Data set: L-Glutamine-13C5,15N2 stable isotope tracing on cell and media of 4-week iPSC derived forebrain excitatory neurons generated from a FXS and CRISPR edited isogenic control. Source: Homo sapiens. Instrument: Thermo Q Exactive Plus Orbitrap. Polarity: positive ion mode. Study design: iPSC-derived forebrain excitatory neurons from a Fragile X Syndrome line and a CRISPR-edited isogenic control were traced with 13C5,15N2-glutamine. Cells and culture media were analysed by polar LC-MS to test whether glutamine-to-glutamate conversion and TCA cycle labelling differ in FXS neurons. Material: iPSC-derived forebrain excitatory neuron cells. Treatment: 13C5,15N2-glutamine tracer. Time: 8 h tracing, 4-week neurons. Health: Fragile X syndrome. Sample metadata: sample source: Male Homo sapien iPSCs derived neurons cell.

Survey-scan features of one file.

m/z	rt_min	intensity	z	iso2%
445.233	2.09	1.7e5	-	-
247.154	2.09	1.6e5	-	-
129.055	2.09	1.5e5	-	-
411.095	2.09	1.3e5	-	-
83.050	2.09	1.0e5	-	-
486.285	2.09	8.9e4	-	-
159.157	2.09	8.5e4	-	-
241.144	2.09	8.1e4	-	-
192.138	2.09	5.9e4	-	-
168.113	2.09	5.8e4	-	-
316.212	2.11	4.0e5	-	-
492.125	2.11	3.0e5	-	-
405.088	2.11	2.8e5	-	-
401.159	2.11	2.6e5	-	-
91.782	2.11	1.9e5	-	-
425.136	2.11	1.7e5	-	-
460.269	2.11	1.7e5	-	-
688.202	2.11	1.7e5	-	-
119.049	2.11	1.7e5	-	-
458.234	2.11	1.5e5	-	-
211.133	2.11	1.5e5	-	-
183.078	2.11	1.4e5	-	-
167.107	2.11	1.4e5	-	-
181.122	2.11	1.4e5	-	-
274.165	2.11	1.3e5	-	-
123.117	2.11	1.3e5	-	-
111.044	2.11	1.1e5	-	-
320.207	2.11	1.0e5	-	-
225.149	2.11	8.9e4	-	-
239.128	2.11	8.3e4	-	-
107.086	2.11	8.3e4	-	-
269.138	2.11	7.5e4	-	-
448.233	2.14	3.7e5	-	-
255.159	2.14	3.0e5	-	-
284.207	2.14	2.5e5	-	-
228.196	2.14	2.2e5	-	-
121.101	2.14	1.4e5	-	-
208.097	2.14	1.2e5	-	-
272.186	2.14	1.0e5	-	-
220.043	2.14	8.2e4	-	-
541.161	2.14	7.4e4	-	-
265.047	2.16	2.7e5	-	-
223.154	2.16	2.2e5	-	-
279.093	2.16	1.7e5	-	-
111.081	2.16	1.5e5	-	-
153.091	2.16	1.0e5	-	-
283.117	2.16	9.8e4	-	-
258.170	2.16	7.1e4	-	-
240.180	2.19	7.8e5	-	-
403.175	2.19	4.3e5	1	-
91.055	2.19	4.1e5	-	-
420.202	2.19	4.0e5	-	-
91.052	2.19	2.3e5	-	-
217.064	2.19	2.1e5	-	-
430.301	2.19	2.0e5	-	-
408.159	2.19	1.5e5	-	-
101.060	2.19	1.4e5	-	-
409.162	2.19	1.2e5	-	-
395.044	2.19	1.2e5	-	-
474.327	2.19	1.1e5	-	-
137.096	2.19	1.1e5	-	-
167.118	2.19	1.1e5	-	-
192.102	2.19	1.1e5	-	-
99.044	2.19	1.0e5	-	-
139.112	2.19	9.7e4	-	-
140.038	2.19	8.7e4	-	-
98.985	2.19	8.4e4	-	-
209.117	2.19	8.3e4	-	-
267.159	2.19	8.0e4	-	-
165.091	2.19	8.0e4	-	-
209.154	2.19	7.9e4	-	-
759.222	2.21	8.1e5	1	39
244.098	2.21	8.0e5	1	-
189.069	2.21	7.7e5	-	-
161.042	2.21	6.5e5	-	-
91.054	2.21	5.6e5	-	-
386.275	2.21	3.2e5	-	-
416.285	2.21	3.1e5	-	-
713.168	2.21	3.0e5	-	-
87.027	2.21	3.0e5	-	-
434.211	2.21	2.3e5	-	-
177.068	2.21	2.0e5	-	-
460.312	2.21	1.7e5	-	-
83.776	2.21	1.7e5	-	-
125.096	2.21	1.2e5	-	-
109.065	2.21	1.2e5	-	-
689.200	2.21	9.0e4	-	-
122.097	2.21	8.8e4	-	-
200.164	2.21	7.6e4	-	-
151.112	2.21	7.3e4	-	-
142.032	2.23	6.7e5	-	-
438.169	2.23	5.4e5	1	-
161.040	2.23	2.7e5	-	-
505.212	2.23	2.4e5	1	-
198.053	2.23	2.2e5	-	-
366.148	2.23	1.8e5	-	-
445.185	2.23	1.6e5	-	-
169.086	2.23	1.3e5	-	-
190.126	2.23	1.2e5	-	-
115.076	2.23	1.2e5	-	-
309.227	2.23	9.4e4	-	-
123.081	2.26	5.1e5	-	-
372.259	2.26	3.9e5	-	-
422.174	2.26	3.6e5	-	-
214.144	2.26	2.4e5	-	-
95.086	2.26	1.4e5	-	-
183.102	2.26	1.3e5	-	-
155.107	2.26	1.3e5	-	-
103.087	2.26	9.5e4	-	-
466.200	2.26	6.9e4	-	-
109.102	2.28	2.5e5	-	-
328.233	2.28	2.2e5	-	-
97.065	2.28	2.0e5	-	-
230.248	2.28	1.9e5	-	-
353.047	2.28	1.7e5	-	-
402.270	2.28	1.5e5	-	-
490.244	2.28	9.2e4	-	-
735.149	2.28	9.1e4	-	-
355.233	2.28	6.6e4	-	-
360.201	2.31	6.0e5	1	-
379.070	2.31	4.6e5	-	-
331.109	2.31	2.5e5	-	-
476.307	2.31	2.2e5	-	-
352.233	2.31	1.2e5	-	-
347.082	2.31	9.4e4	-	-
909.257	2.31	9.2e4	-	-
225.123	2.31	8.9e4	-	-
106.065	2.31	5.0e4	-	-
832.240	2.33	5.2e5	1	60
358.243	2.33	3.9e5	-	-
432.280	2.33	2.7e5	-	-
266.173	2.33	1.8e5	-	-
208.170	2.33	8.8e4	-	-
277.062	2.33	7.7e4	-	-
143.118	2.33	7.1e4	-	-
235.080	2.33	5.7e4	-	-
388.254	2.35	3.8e5	-	-
314.217	2.35	2.8e5	-	-
273.091	2.35	2.3e5	-	-
171.186	2.35	2.3e5	-	-
193.144	2.35	2.2e5	-	-
297.191	2.35	2.1e5	-	-
906.259	2.35	2.1e5	-	-
187.144	2.35	1.9e5	-	-
343.296	2.35	1.5e5	-	-
209.138	2.35	1.5e5	-	-
289.248	2.35	1.5e5	-	-
439.136	2.35	1.5e5	-	-
206.058	2.35	1.3e5	-	-
180.175	2.35	1.1e5	-	-
150.091	2.35	8.2e4	-	-
243.207	2.35	7.7e4	-	-
462.212	2.38	5.7e5	1	-
417.154	2.38	3.8e5	1	-
165.031	2.38	3.7e5	-	-
434.181	2.38	2.3e5	-	-
907.259	2.38	2.0e5	-	-
251.139	2.38	1.6e5	-	-
309.147	2.38	1.4e5	-	-
287.233	2.38	1.4e5	-	-
265.112	2.38	1.1e5	-	-
224.128	2.38	1.0e5	-	-
344.228	2.40	5.2e5	-	-
128.954	2.40	3.8e5	-	-
200.128	2.40	1.8e5	-	-
835.240	2.40	1.7e5	-	-
317.150	2.40	1.5e5	-	-
327.201	2.40	1.2e5	-	-
253.165	2.40	1.2e5	-	-
144.928	2.40	1.1e5	-	-
182.058	2.40	1.1e5	-	-
455.110	2.40	1.0e5	-	-
285.124	2.40	8.7e4	-	-
351.101	2.40	7.1e4	-	-
100.051	2.40	6.7e4	-	-
263.121	2.40	5.3e4	-	-
186.113	2.43	3.4e5	-	-
212.165	2.43	3.3e5	-	-
396.159	2.43	2.2e5	-	-
230.175	2.43	1.4e5	-	-
164.082	2.43	8.3e4	-	-
180.102	2.45	7.3e5	-	-
265.129	2.45	6.1e5	-	-
300.202	2.45	5.3e5	-	-
283.175	2.45	5.2e5	-	-
184.061	2.45	4.2e5	-	-
478.162	2.45	4.0e5	-	-
460.218	2.45	2.8e5	-	-
691.187	2.45	2.7e5	-	-
453.343	2.45	1.6e5	-	-
204.123	2.45	1.4e5	-	-
274.165	2.45	1.3e5	-	-
163.123	2.45	1.0e5	-	-
261.121	2.45	8.7e4	-	-
152.107	2.45	6.8e4	-	-
221.170	2.45	6.8e4	-	-
326.280	2.45	6.0e4	-	-
166.123	2.45	5.6e4	-	-
528.180	2.47	9.3e5	1	-
240.123	2.47	9.0e5	1	-
198.113	2.47	7.0e5	-	-
261.069	2.47	5.2e5	-	-
283.165	2.47	4.7e5	-	-
550.162	2.47	4.4e5	-	-
402.212	2.47	4.0e5	-	-
274.107	2.47	3.9e5	-	-
360.134	2.47	3.8e5	-	-
500.185	2.47	3.6e5	-	-
488.182	2.47	3.0e5	-	-
279.134	2.47	2.9e5	-	-
232.097	2.47	2.7e5	-	-
256.175	2.47	2.5e5	-	-
340.260	2.47	2.1e5	-	-
174.149	2.47	2.0e5	-	-
198.149	2.47	1.8e5	-	-
145.076	2.47	1.8e5	-	-
158.118	2.47	1.7e5	-	-
201.160	2.47	1.6e5	-	-
313.118	2.47	1.0e5	-	-
183.113	2.47	1.0e5	-	-
238.107	2.47	1.0e5	-	-
176.107	2.47	9.1e4	-	-
177.102	2.47	8.9e4	-	-
212.128	2.47	8.7e4	-	-
210.113	2.47	8.5e4	-	-
230.139	2.47	7.9e4	-	-
208.097	2.47	7.6e4	-	-
83.050	2.47	7.6e4	-	-
200.237	2.47	5.0e4	-	-
611.160	2.50	3.2e5	-	-
452.185	2.50	2.1e5	-	-
144.048	2.50	1.3e5	-	-
282.114	2.50	1.3e5	-	-
228.123	2.50	1.2e5	-	-
133.086	2.50	9.7e4	-	-
176.092	2.50	9.1e4	-	-
211.108	2.50	7.9e4	-	-
163.087	2.50	7.1e4	-	-
306.124	2.52	2.6e5	-	-
190.107	2.52	2.4e5	-	-
227.175	2.52	2.3e5	-	-
497.159	2.52	2.2e5	-	-
115.095	2.52	2.2e5	-	-
75.058	2.52	1.7e5	-	-
146.154	2.52	1.0e5	-	-
229.118	2.52	1.0e5	-	-
140.107	2.52	9.4e4	-	-
330.191	2.52	7.5e4	-	-
541.165	2.52	7.3e4	-	-
329.062	2.52	6.0e4	-	-
212.149	2.52	5.9e4	-	-
97.992	2.52	4.2e4	-	-
758.259	2.55	1.6e5	-	-
89.060	2.55	1.1e5	-	-
281.107	2.55	9.6e4	-	-
189.123	2.55	6.7e4	-	-
251.160	2.57	3.6e5	-	-
127.039	2.57	7.3e4	-	-
214.099	2.57	6.9e4	-	-
140.038	2.57	6.4e4	-	-
188.128	2.60	3.4e5	-	-
748.239	2.60	2.1e5	-	-
173.071	2.60	9.0e4	-	-
89.108	2.60	8.7e4	-	-
274.128	2.60	8.1e4	-	-
142.061	2.60	7.8e4	-	-
194.037	2.60	6.5e4	-	-
338.123	2.60	6.2e4	-	-
236.073	2.60	5.5e4	-	-
125.038	2.60	5.3e4	-	-
150.128	2.60	5.3e4	-	-
227.139	2.60	5.1e4	-	-
186.222	2.60	4.9e4	-	-
777.232	2.60	4.7e4	-	-
85.077	2.62	2.1e5	-	-
249.135	2.62	1.1e5	-	-
401.105	2.62	9.3e4	-	-
235.080	2.62	8.0e4	-	-
240.180	2.62	6.4e4	-	-
129.074	2.62	5.6e4	-	-
132.081	2.64	1.3e5	-	-
217.105	2.64	6.1e4	-	-
222.053	2.67	1.6e5	-	-
198.053	2.67	1.2e5	-	-
210.076	2.67	9.5e4	-	-
560.136	2.67	5.9e4	-	-
87.045	2.67	5.8e4	-	-
400.101	2.69	5.3e5	-	-
181.026	2.69	4.4e5	-	-
250.051	2.69	4.2e5	1	-
194.081	2.69	3.2e5	-	-
255.145	2.69	2.0e5	-	-
130.065	2.69	1.2e5	-	-
133.076	2.69	8.2e4	-	-
175.119	2.69	6.8e4	-	-
163.112	2.69	6.2e4	-	-
226.084	2.69	5.6e4	-	-
426.141	2.69	5.3e4	-	-
163.133	2.69	5.2e4	-	-
192.102	2.69	4.6e4	-	-
122.060	2.72	1.4e5	-	-
259.190	2.72	5.9e4	-	-
234.185	2.72	5.0e4	-	-
338.146	2.74	4.0e5	1	-
328.296	2.74	6.8e4	-	-
262.129	2.74	6.2e4	-	-
245.101	2.74	6.1e4	-	-
150.077	2.74	5.2e4	-	-
266.080	2.74	5.0e4	-	-
268.177	2.74	4.8e4	-	-
165.113	2.74	4.4e4	-	-
84.064	2.74	3.6e4	-	-
190.050	2.76	2.8e5	-	-
269.149	2.76	1.3e5	-	-
910.255	2.76	6.5e4	-	-
128.954	2.79	4.0e5	-	-
150.055	2.79	3.3e5	-	-
183.076	2.79	2.4e5	-	-
138.091	2.79	2.2e5	-	-
242.284	2.79	2.1e5	1	-
321.087	2.79	9.4e4	-	-
204.102	2.79	6.7e4	-	-
126.103	2.79	6.2e4	-	-
263.121	2.79	5.5e4	-	-
209.103	2.79	5.0e4	-	-
175.144	2.79	4.9e4	-	-
532.439	2.79	4.8e4	-	-
559.134	2.81	2.2e5	-	-
908.259	2.81	1.8e5	-	-
168.123	2.81	7.7e4	-	-
405.199	2.81	5.4e4	-	-
436.342	2.81	4.3e4	-	-
175.087	2.84	1.5e5	-	-
196.097	2.86	9.4e4	-	-
177.102	2.86	5.0e4	-	-
81.034	2.86	4.2e4	-	-
151.096	2.89	4.6e5	-	-
73.077	2.89	4.0e5	-	-
163.098	2.89	1.1e5	-	-
182.081	2.89	1.0e5	-	-
369.428	2.89	6.1e4	-	-
343.306	2.89	4.1e4	-	-
206.139	2.91	9.2e5	1	-
147.055	2.91	1.9e5	-	-
220.010	2.91	1.1e5	-	-
168.077	2.91	6.5e4	-	-
269.099	2.91	4.4e4	-	-
154.072	2.93	7.9e4	-	-
191.180	2.93	5.2e4	-	-
136.112	2.93	5.0e4	-	-
161.071	2.96	5.0e5	-	-
224.114	2.96	4.3e5	1	-
117.066	2.96	5.8e4	-	-
268.177	2.96	3.9e4	-	-
226.107	2.98	1.6e5	-	-
177.113	3.01	5.6e4	-	-
103.131	3.01	5.1e4	-	-
91.095	3.01	4.9e4	-	-
876.799	3.01	4.3e4	-	-
159.100	3.01	4.1e4	-	-
358.091	3.03	3.3e5	-	-
429.279	3.03	4.9e4	-	-
261.088	3.03	4.8e4	-	-
147.085	3.03	3.6e4	-	-
181.108	3.06	5.9e5	1	-
265.129	3.06	9.0e4	-	-
215.103	3.06	5.6e4	-	-
265.155	3.06	4.9e4	-	-
983.275	3.06	4.8e4	-	-
208.154	3.08	6.7e5	1	-
157.170	3.08	5.8e5	-	-
234.134	3.08	4.2e5	1	-
165.139	3.08	8.2e4	-	-
250.107	3.08	6.8e4	-	-
97.085	3.08	4.1e4	-	-
279.091	3.10	6.8e5	1	-
107.061	3.10	5.8e5	-	-
216.123	3.10	3.9e5	1	-
151.087	3.10	1.1e5	-	-
189.066	3.10	9.1e4	-	-
149.082	3.10	9.0e4	-	-
315.112	3.10	7.6e4	-	-
753.083	3.10	6.4e4	-	-
359.094	3.10	6.3e4	-	-
178.108	3.10	6.2e4	-	-
232.097	3.10	6.1e4	-	-
226.180	3.10	6.1e4	-	-
138.103	3.10	5.8e4	-	-
240.142	3.10	5.6e4	-	-
158.165	3.10	4.6e4	-	-
452.185	3.13	1.2e5	-	-
176.118	3.13	9.2e4	-	-
236.165	3.13	5.5e4	-	-
156.150	3.13	5.2e4	-	-
203.082	3.13	4.3e4	-	-
123.050	3.15	3.1e5	-	-
123.045	3.15	2.7e5	-	-
236.129	3.15	9.7e4	-	-
179.093	3.15	8.2e4	-	-
440.054	3.15	6.2e4	-	-
